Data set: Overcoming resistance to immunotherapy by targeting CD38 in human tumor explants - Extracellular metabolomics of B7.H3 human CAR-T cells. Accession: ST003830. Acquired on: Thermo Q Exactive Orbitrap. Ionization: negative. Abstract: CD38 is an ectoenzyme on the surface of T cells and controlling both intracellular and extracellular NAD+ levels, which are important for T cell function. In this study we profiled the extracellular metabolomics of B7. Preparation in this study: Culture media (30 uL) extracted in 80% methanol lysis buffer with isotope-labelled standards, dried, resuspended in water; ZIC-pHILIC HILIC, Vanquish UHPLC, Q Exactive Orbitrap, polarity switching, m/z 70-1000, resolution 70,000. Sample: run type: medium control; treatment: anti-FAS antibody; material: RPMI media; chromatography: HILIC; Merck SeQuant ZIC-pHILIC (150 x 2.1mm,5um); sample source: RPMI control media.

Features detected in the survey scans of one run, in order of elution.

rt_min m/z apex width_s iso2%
0.11 143.915 3.0e5 6 -
0.50 122.036 6.1e5 29 -
0.52 166.054 1.7e6 56 -
0.66 132.056 5.6e5 10 -
0.82 76.970 1.2e6 20 -
0.92 107.036 2.0e6 15 -
0.92 132.056 1.1e6 5 -
0.92 232.924 7.7e5 5 -
0.92 121.052 6.7e5 5 -
0.92 163.062 6.4e5 5 -
0.92 148.051 5.3e5 5 -
0.92 171.067 4.0e5 5 -
0.92 159.067 3.5e5 5 -
0.92 175.062 3.4e5 5 -
0.92 108.020 3.0e5 5 -
0.92 130.041 2.8e5 5 -
0.92 202.073 2.5e5 5 -
1.10 166.054 1.6e6 8 -
1.12 132.056 6.2e5 7 -
1.20 232.924 7.6e5 5 -
1.22 137.940 1.3e6 75 -
1.34 107.036 1.1e6 14 -
1.58 286.134 3.1e5 10 -
1.60 655.422 4.7e5 10 -
1.60 915.601 4.3e5 10 -
1.60 587.886 3.2e5 7 -
1.60 587.384 2.5e5 13 -
1.62 272.118 2.1e6 14 -
1.62 287.142 1.9e6 12 -
1.62 280.134 1.6e6 14 -
1.62 697.293 1.2e6 9 10
1.62 489.277 5.2e5 12 -
1.62 569.244 3.7e5 15 -
1.62 485.281 3.2e5 10 -
1.62 868.573 3.0e5 16 -
1.63 274.124 1.9e6 14 -
1.63 499.148 4.1e5 18 -
1.63 846.589 2.5e5 15 -
1.65 465.288 1.1e6 13 -
1.65 485.133 7.7e5 16 -
1.65 547.260 5.2e5 15 -
1.65 820.572 2.7e5 21 -
1.65 463.224 2.4e5 15 -
1.65 93.009 2.3e5 91 -
1.67 272.620 6.1e5 14 -
1.67 388.155 4.9e5 14 -
1.67 258.121 4.6e5 15 -
1.67 313.078 4.6e5 16 -
1.67 671.143 4.4e5 14 -
1.67 467.304 4.0e5 14 -
1.67 239.148 3.9e5 13 -
1.67 479.304 3.5e5 14 -
1.67 255.221 3.2e5 17 -
1.67 311.295 3.0e5 12 -
1.67 473.282 2.8e5 10 -
1.67 351.161 2.8e5 15 -
1.67 113.035 2.6e5 16 -
1.69 106.041 2.4e6 7 -
1.69 166.054 1.8e6 50 -
1.69 145.052 1.8e6 5 -
1.69 132.056 1.6e6 5 -
1.69 163.062 1.3e6 5 -
1.69 121.052 1.3e6 5 -
1.69 232.924 1.2e6 7 -
1.69 148.051 1.1e6 5 -
1.69 171.067 1.0e6 6 -
1.69 122.036 9.8e5 7 -
1.69 131.036 9.7e5 8 -
1.69 136.051 9.4e5 5 -
1.69 109.040 8.8e5 5 -
1.69 328.236 6.8e5 12 -
1.69 175.062 6.7e5 6 -
1.69 329.248 6.5e5 14 -
1.69 134.894 6.2e5 21 -
1.69 159.067 6.2e5 7 -
1.69 157.052 6.0e5 8 -
1.69 133.052 6.0e5 6 -
1.69 186.078 5.9e5 7 -
1.69 134.036 5.8e5 13 -
1.69 120.056 5.2e5 5 -
1.69 118.041 5.2e5 5 -
1.69 187.062 5.0e5 6 -
1.69 189.078 4.8e5 7 -
1.69 177.078 4.5e5 6 -
1.69 202.073 4.3e5 7 -
1.69 82.041 4.3e5 10 -
1.69 108.020 4.3e5 7 -
1.69 162.067 4.1e5 6 -
1.69 161.046 4.0e5 5 -
1.69 194.939 3.9e5 15 -
1.69 216.088 3.9e5 5 -
1.69 150.067 3.8e5 6 -
1.69 198.078 3.7e5 6 -
1.69 125.035 3.7e5 3 -
1.69 395.150 3.6e5 12 -
1.69 164.046 3.3e5 7 -
1.69 166.062 3.2e5 7 -
1.69 184.062 3.2e5 5 -
1.69 90.009 3.1e5 16 -
1.69 92.025 3.1e5 8 -
1.69 138.067 3.0e5 8 -
1.69 292.890 3.0e5 9 -
1.69 173.046 2.9e5 13 -
1.69 210.078 2.7e5 6 -
1.69 337.145 2.7e5 15 -
1.69 200.094 2.7e5 7 -
1.69 409.166 2.6e5 12 -
1.69 173.957 2.6e5 12 -
1.69 149.047 2.6e5 12 -
1.69 119.025 2.5e5 34 -
1.69 130.041 2.5e5 20 -
1.69 121.040 2.5e5 17 -
1.69 397.226 2.3e5 8 -
1.69 200.057 2.3e5 6 -
1.69 240.138 2.3e5 7 -
1.71 435.957 1.0e6 9 -
1.71 323.168 7.6e5 15 37
1.71 221.085 3.4e5 10 -
1.71 124.051 3.1e5 16 -
1.71 260.108 2.9e5 9 -
1.71 452.276 2.9e5 7 -
1.71 437.257 2.5e5 15 -
1.73 281.248 2.0e6 15 17
1.73 303.232 1.8e6 15 -
1.73 265.147 1.6e6 12 -
1.73 266.119 1.1e6 13 -
1.73 183.011 6.7e5 14 -
1.73 451.273 5.4e5 13 -
1.73 280.116 4.1e5 16 -
1.73 686.423 4.0e5 9 -
1.73 309.173 3.8e5 10 -
1.73 269.248 3.7e5 16 -
1.73 341.179 3.6e5 14 -
1.73 323.189 2.6e5 14 -
1.73 353.200 2.5e5 12 -
1.73 429.194 2.4e5 15 -
1.73 307.137 2.3e5 12 -
1.75 327.232 2.0e6 15 -
1.75 374.244 1.8e6 13 -
1.75 309.152 1.5e6 12 56
1.75 283.137 1.4e6 12 -
1.75 283.110 1.3e6 9 -
1.75 279.232 9.3e5 14 -
1.75 343.227 7.1e5 12 -
1.75 279.163 7.0e5 10 -
1.75 301.216 6.8e5 13 -
1.75 327.163 6.2e5 14 -
1.75 471.117 5.7e5 15 -
1.75 222.093 4.6e5 10 -
1.75 305.248 4.3e5 14 -
1.75 325.147 4.2e5 12 -
1.75 280.951 4.1e5 6 -
1.75 258.103 3.8e5 14 -
1.75 385.178 3.7e5 16 -
1.75 763.564 2.9e5 14 -
1.75 115.040 2.4e5 17 -
1.77 279.123 1.5e6 18 79
1.77 295.137 1.0e6 12 58
1.77 253.217 9.7e5 13 -
1.77 225.133 6.9e5 13 -
1.77 482.175 4.4e5 10 -
1.77 311.132 4.0e5 8 -
1.77 370.128 3.1e5 12 -
1.77 381.135 3.0e5 13 -
1.77 672.406 2.9e5 10 -
1.77 269.121 2.7e5 9 -
1.77 399.220 2.5e5 12 -
1.77 269.085 2.4e5 8 -
1.77 397.205 2.4e5 8 -
1.77 207.069 2.4e5 9 -
1.77 329.186 2.3e5 13 -
1.79 407.164 2.0e6 10 -
1.79 337.053 1.5e6 10 -
1.79 361.238 8.1e5 13 -
1.79 189.104 7.6e5 12 -
1.79 319.227 5.9e5 12 -
1.79 345.243 4.6e5 9 -
1.79 294.652 3.8e5 13 -
1.79 230.090 2.8e5 15 -
1.79 295.227 2.8e5 9 -
1.81 239.059 2.0e6 12 -
1.81 227.201 1.0e6 16 -
1.81 359.222 1.0e6 13 -
1.81 379.215 9.6e5 9 -
1.81 335.222 7.6e5 10 -
1.81 313.148 4.3e5 10 -
1.81 311.222 3.7e5 16 -
1.81 267.107 3.1e5 14 -
1.81 229.082 2.8e5 12 -
1.81 240.058 2.6e5 13 -
1.81 216.074 2.4e5 12 -
1.83 435.251 1.5e6 16 -
1.83 216.124 1.4e6 12 -
1.83 293.644 1.4e6 15 -
1.83 269.211 1.1e6 18 -
1.83 223.028 1.1e6 15 -
1.83 231.069 1.1e6 8 -
1.83 277.144 8.9e5 13 -
1.83 257.175 6.4e5 10 -
1.83 280.621 6.4e5 13 -
1.83 239.129 4.5e5 14 -
1.83 248.079 4.4e5 13 -
1.83 133.066 4.3e5 16 -
1.83 630.343 3.0e5 13 -
1.83 255.069 2.8e5 9 -
1.83 632.361 2.8e5 13 -
1.83 283.191 2.7e5 13 -
1.83 299.258 2.6e5 14 -
1.83 283.228 2.4e5 12 -
1.85 271.227 7.5e5 13 -
1.85 132.056 4.4e5 5 -
1.85 236.105 4.3e5 13 -
1.85 274.047 4.0e5 12 -
1.85 381.080 3.7e5 9 -
1.85 365.200 2.8e5 10 -
1.85 333.206 2.6e5 12 -
1.87 457.235 2.0e6 17 -
1.87 199.170 1.5e6 10 -
1.87 481.235 1.4e6 16 -
1.87 482.294 8.4e5 14 -
1.87 351.127 8.4e5 9 -
1.87 285.043 5.4e5 8 -
1.87 584.357 4.1e5 14 -
1.87 459.252 3.7e5 14 -
1.87 375.218 3.6e5 12 -
1.87 337.238 3.6e5 13 -
1.87 285.206 2.8e5 10 -
1.87 328.162 2.7e5 13 -
1.87 236.165 2.6e5 7 -
1.87 271.027 2.5e5 6 -
1.88 257.048 2.0e6 11 -
1.88 556.326 7.3e5 10 -
1.88 379.249 5.8e5 10 -
1.88 455.220 5.2e5 10 -
1.88 241.054 4.6e5 8 -
1.88 401.087 3.9e5 9 -
1.88 313.238 3.7e5 13 -
1.88 245.048 3.4e5 7 -
1.88 351.218 3.1e5 15 -
1.88 371.015 3.0e5 9 -
1.88 329.671 2.9e5 13 -
1.88 255.033 2.7e5 7 -
1.90 185.154 1.8e6 10 -
1.90 377.233 8.0e5 12 -
1.90 483.251 7.2e5 15 -
1.90 315.253 4.8e5 10 -
1.90 280.636 4.3e5 7 -
1.90 355.249 3.3e5 6 -
1.90 211.134 2.8e5 6 -
1.90 579.390 2.5e5 9 -
1.92 365.117 2.6e6 11 -
1.92 231.033 2.5e6 8 -
1.92 181.054 2.4e6 7 -
1.92 272.124 1.8e6 14 -
1.92 329.233 1.1e6 13 -
1.92 582.341 9.6e5 14 -
1.92 351.184 9.2e5 8 -
1.92 433.235 8.6e5 10 -
1.92 412.169 8.1e5 7 -
1.92 501.215 8.1e5 8 -
1.92 604.328 5.7e5 10 -
1.92 169.123 5.6e5 6 -
1.92 353.049 5.1e5 9 -
1.94 353.233 8.7e5 14 -
1.94 395.066 7.0e5 5 -
1.96 483.168 2.1e6 13 -
1.96 645.268 1.9e6 9 -
1.96 166.040 1.4e6 9 -
1.96 273.132 1.3e6 13 -
1.96 167.037 1.3e6 8 -
1.96 418.077 1.3e6 16 -
1.96 149.009 1.3e6 9 -
1.96 407.220 1.3e6 15 -
1.96 631.253 1.3e6 9 -
1.96 290.996 1.1e6 8 -
1.98 192.018 1.3e6 8 -
1.98 255.630 7.8e5 10 -
1.98 185.118 6.6e5 13 -
1.98 91.740 5.4e5 11 -
1.98 167.107 4.8e5 13 -
2.00 281.560 1.5e6 14 -
2.00 659.283 1.1e6 9 -
2.00 74.356 5.7e5 7 -
2.02 83.274 2.4e6 9 -
2.02 149.043 2.2e6 7 -
2.02 174.038 1.9e6 8 -
2.02 74.246 1.7e6 7 -
2.02 507.056 1.4e6 13 -
2.02 369.068 1.4e6 11 -
2.02 228.126 1.3e6 13 -
2.02 705.148 1.3e6 9 -
2.02 74.245 1.1e6 8 -
2.02 227.038 9.5e5 9 -
2.02 99.986 8.6e5 9 -
2.02 229.017 7.7e5 6 -
2.02 72.277 6.4e5 6 -
2.02 533.052 5.1e5 14 -
2.04 74.005 1.8e6 10 -
2.04 151.040 1.2e6 11 -
2.04 72.999 9.6e5 8 -
2.04 177.092 7.6e5 8 -
2.06 155.107 1.2e6 14 -
2.06 288.619 8.6e5 7 -
2.08 233.092 1.2e6 8 -
2.08 433.047 9.9e5 15 -
2.08 412.169 9.7e5 7 -
2.08 192.079 8.8e5 11 -
2.08 396.087 8.4e5 8 -
2.08 782.408 5.5e5 6 -
2.09 277.017 2.5e6 6 -
2.09 190.033 1.9e6 9 -
2.09 287.085 1.1e6 7 -
2.09 242.175 1.1e6 7 -
2.09 171.102 1.0e6 11 -
2.09 582.340 5.4e5 6 -
2.09 209.129 4.6e5 7 -
2.09 140.071 4.1e5 7 -
2.11 185.097 2.0e6 8 -
2.11 521.104 1.6e6 5 -
2.11 347.243 1.5e6 8 -
2.11 329.093 9.0e5 7 -
2.11 365.215 7.9e5 10 -
2.13 514.283 2.2e6 9 -
2.13 495.126 8.8e5 5 -
2.13 319.227 6.8e5 8 -
2.13 170.073 5.4e5 6 -
2.13 261.106 4.1e5 11 -
2.13 83.025 3.4e5 14 -
2.13 269.139 2.7e5 7 -
2.15 106.041 2.4e6 11 -
2.15 107.050 2.3e6 9 -
2.15 145.052 8.1e5 14 -
2.15 263.627 7.9e5 8 -
2.15 142.100 7.1e5 6 -
2.15 131.036 5.6e5 7 -
2.15 80.965 4.4e5 201 -
2.15 122.036 4.3e5 11 -
2.15 339.102 3.1e5 14 -
2.15 180.030 2.9e5 7 -
2.15 273.043 2.8e5 8 -
2.15 130.041 2.6e5 12 -
2.15 119.025 2.6e5 57 -
2.15 93.034 2.4e5 33 -
2.15 91.030 2.4e5 9 -
2.15 209.009 2.3e5 7 -
2.17 349.086 2.1e6 11 -
2.17 301.121 2.1e6 9 -
2.17 319.075 1.3e6 6 -
2.17 141.092 1.2e6 9 -
2.17 188.006 8.3e5 8 -
2.17 242.012 7.4e5 7 -
2.17 221.154 6.8e5 6 -
2.17 159.102 6.5e5 7 -
2.17 132.056 5.2e5 8 -
2.17 155.086 4.8e5 5 -
2.17 173.118 4.6e5 7 -
2.17 232.624 4.1e5 6 -
2.17 137.072 3.6e5 8 -
2.17 149.072 3.1e5 7 -
2.17 281.160 3.0e5 5 -
2.17 159.084 2.7e5 5 -
2.17 537.099 2.5e5 5 -
2.17 385.223 2.5e5 5 -
2.17 196.097 2.4e5 6 -
2.17 283.191 2.4e5 8 -
2.17 230.012 2.3e5 9 -
2.19 464.301 2.3e6 6 -
2.19 248.092 2.0e6 5 -
2.19 323.106 1.6e6 15 -
2.19 538.131 1.5e6 5 -
2.19 487.121 1.1e6 6 -
2.19 147.056 1.1e6 9 -
2.19 255.630 8.4e5 5 -
2.19 195.113 8.4e5 8 -
2.19 684.219 7.9e5 5 -
2.19 127.076 7.8e5 7 -
2.19 464.185 7.0e5 5 -
2.19 386.208 6.5e5 5 -
2.19 190.051 5.4e5 6 -
2.19 273.170 5.3e5 5 -
2.19 157.087 5.1e5 7 -
2.19 236.038 5.0e5 5 -
2.19 285.126 4.6e5 5 -
2.19 381.210 4.0e5 8 -
2.19 177.030 3.8e5 8 -
2.19 186.092 3.7e5 6 -
2.19 148.051 3.5e5 9 -
2.19 418.041 3.4e5 6 -
2.19 183.102 3.4e5 10 -
2.19 247.072 3.4e5 15 -
2.19 145.087 3.3e5 5 -
2.19 154.087 3.1e5 9 -
2.19 461.141 3.1e5 6 -
2.19 480.144 3.1e5 5 -
2.19 247.108 2.9e5 6 -
2.19 229.098 2.9e5 8 -
2.19 233.038 2.9e5 7 -
2.19 264.984 2.8e5 12 -
2.19 200.986 2.6e5 10 -
2.19 333.206 2.6e5 7 -
